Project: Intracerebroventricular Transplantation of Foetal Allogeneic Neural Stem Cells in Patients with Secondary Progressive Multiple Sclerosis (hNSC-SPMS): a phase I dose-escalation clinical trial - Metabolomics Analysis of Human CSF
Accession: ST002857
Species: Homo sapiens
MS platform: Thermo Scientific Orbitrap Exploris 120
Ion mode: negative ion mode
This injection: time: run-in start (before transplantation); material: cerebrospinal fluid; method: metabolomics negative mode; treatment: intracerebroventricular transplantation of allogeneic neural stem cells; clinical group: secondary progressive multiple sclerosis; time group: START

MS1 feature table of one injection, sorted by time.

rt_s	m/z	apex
221	433.103	1.9e5
221	783.093	1.6e5
221	574.110	1.2e5
222	71.014	1.4e5
222	508.049	1.9e5
222	500.090	1.4e5
223	745.118	2.8e5
223	93.021	2.1e5
223	747.116	1.3e5
223	803.087	1.2e6
223	748.148	1.1e6
223	804.087	1.1e6
223	523.062	6.1e5
223	879.085	5.4e5
223	655.123	4.3e5
223	641.107	3.7e5
223	717.105	1.9e5
223	579.070	1.4e5
223	248.582	1.3e5
223	656.069	9.2e4
223	535.135	8.9e4
223	72.993	8.6e4
223	761.150	5.1e5
223	825.146	3.0e5
223	581.049	1.8e5
223	449.043	9.5e4
223	465.307	8.5e4
223	522.083	6.9e4
223	100.926	6.6e4
224	221.121	1.0e6
224	821.116	5.8e5
224	593.373	4.1e5
224	248.080	4.0e5
224	653.089	1.5e5
224	599.061	1.4e5
224	112.052	9.8e4
224	99.926	3.6e5
224	467.287	3.1e5
224	857.092	2.6e5
224	425.185	2.3e5
224	731.066	1.7e5
224	239.077	1.3e6
224	341.174	6.3e5
224	803.106	4.5e5
224	417.341	3.9e5
224	447.064	3.5e5
224	281.249	2.2e5
224	343.171	2.0e5
224	225.008	1.7e5
224	240.077	1.6e5
224	535.098	1.5e5
224	512.362	1.5e5
224	779.116	1.4e5
224	820.138	1.4e5
224	819.137	1.3e5
224	443.242	1.3e5
224	701.594	1.2e5
224	160.943	9.3e4
224	782.114	8.4e4
224	684.173	8.2e4
224	582.159	7.7e4
225	373.045	6.1e5
225	449.295	3.3e5
225	299.026	3.2e5
225	594.123	2.9e5
225	253.217	2.2e5
225	237.098	1.4e5
225	835.132	1.1e5
225	953.122	1.1e5
225	516.391	1.1e5
225	954.123	1.1e5
225	790.538	1.0e5
225	729.087	1.0e5
225	781.114	9.9e4
225	822.561	8.9e4
225	645.131	5.9e5
225	87.009	4.9e5
225	473.385	4.2e5
225	453.271	3.6e5
225	510.365	3.5e5
225	329.288	3.3e5
225	894.157	3.3e5
225	685.116	3.0e5
225	207.106	2.8e5
225	411.170	2.8e5
225	819.497	1.7e5
225	607.202	1.6e5
225	352.202	1.4e5
225	609.200	1.3e5
225	161.100	1.3e5
225	731.121	1.3e5
225	447.081	1.3e5
225	794.528	1.1e5
225	433.103	1.1e5
225	231.087	9.1e4
225	929.133	8.7e4
225	285.083	7.0e5
225	88.004	5.0e5
225	874.491	4.9e5
225	617.231	4.7e5
225	579.358	3.2e5
225	403.325	3.1e5
225	902.522	2.7e5
225	729.178	2.4e5
225	789.145	2.1e5
225	687.579	1.7e5
225	519.104	1.4e5
225	159.066	1.4e5
225	766.539	1.3e5
225	451.291	1.3e5
225	732.121	1.3e5
225	597.368	1.2e5
225	215.092	1.0e5
225	187.061	1.0e5
225	357.123	9.6e4
225	287.994	9.6e4
225	201.077	7.1e4
225	403.307	8.8e5
225	581.140	5.9e5
225	716.524	4.8e5
225	878.592	3.7e5
225	722.513	3.5e5
225	820.564	2.7e5
225	850.491	2.4e5
225	768.531	2.0e5
225	794.548	1.9e5
225	700.529	1.7e5
225	207.051	1.5e5
225	121.030	1.4e5
225	163.040	1.4e5
225	136.863	1.4e5
225	593.874	1.3e5
225	776.561	1.3e5
225	639.128	1.2e5
225	367.215	1.1e5
225	774.545	1.1e5
225	834.529	1.1e5
225	117.056	1.0e5
225	450.297	7.1e4
225	189.077	6.4e4
226	103.040	1.2e6
226	128.035	9.6e5
226	810.529	6.6e5
226	788.545	6.3e5
226	828.576	5.9e5
226	155.002	5.6e5
226	748.529	5.3e5
226	826.561	4.7e5
226	786.529	4.6e5
226	140.986	2.9e5
226	701.513	2.8e5
226	117.019	2.6e5
226	371.066	2.1e5
226	103.004	1.7e5
226	419.320	1.6e5
226	179.035	1.4e5
226	683.172	1.3e5
226	171.066	1.2e5
226	836.544	1.2e5
226	72.993	9.2e4
226	269.249	8.7e4
226	175.061	8.6e4
226	173.046	7.9e4
226	137.892	6.4e4
226	747.566	1.0e6
226	854.592	1.0e6
226	740.524	9.4e5
226	838.560	5.8e5
226	445.085	5.4e5
226	750.545	5.1e5
226	669.175	4.8e5
226	893.156	4.4e5
226	742.540	3.4e5
226	134.047	3.2e5
226	714.508	2.9e5
226	314.082	2.5e5
226	129.056	2.1e5
226	75.009	1.9e5
226	94.981	1.6e5
226	764.524	1.5e5
226	737.537	1.5e5
226	855.660	1.1e5
226	132.900	1.0e5
226	824.545	1.0e5
226	565.109	9.8e4
226	705.097	9.2e4
226	306.197	7.7e4
226	761.582	1.2e6
226	868.607	9.2e5
226	669.121	5.8e5
226	842.592	5.6e5
226	840.576	4.8e5
226	792.532	4.2e5
226	892.607	4.1e5
226	256.236	2.9e5
226	223.798	2.2e5
226	864.576	1.8e5
226	729.142	1.7e5
226	821.567	1.4e5
226	850.560	1.4e5
